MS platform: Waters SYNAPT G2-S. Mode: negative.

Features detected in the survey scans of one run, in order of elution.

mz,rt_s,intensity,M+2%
365.182,191,1.6e3,-
276.091,191,1.5e3,-
243.123,191,1.3e3,-
415.123,191,1.3e3,-
273.170,191,9.3e2,-
199.133,191,8.5e2,-
162.023,191,7.1e2,-
533.167,191,4.4e2,-
164.071,191,4.4e2,-
317.161,191,4.3e2,-
265.108,191,4.1e2,-
445.218,191,2.5e2,-
219.071,191,2.4e2,-
477.098,191,2.3e2,-
449.201,191,2.1e2,-
296.009,191,2.0e2,-
439.162,192,2.2e3,-
236.093,192,2.1e3,-
389.182,192,1.1e3,-
417.213,192,1.1e3,-
142.066,192,9.0e2,-
128.035,192,8.6e2,-
389.146,192,7.4e2,-
212.093,192,5.7e2,-
318.139,192,5.4e2,-
124.007,192,4.9e2,-
226.109,192,4.6e2,-
382.191,192,4.4e2,-
399.040,192,3.5e2,-
261.134,192,3.0e2,-
343.140,192,2.9e2,-
185.118,192,2.8e2,-
259.028,192,2.0e2,-
217.145,193,1.9e3,-
375.167,193,3.9e2,-
321.123,193,3.8e2,-
516.102,193,3.7e2,-
405.212,193,3.6e2,-
179.056,193,3.1e2,-
220.999,193,3.0e2,-
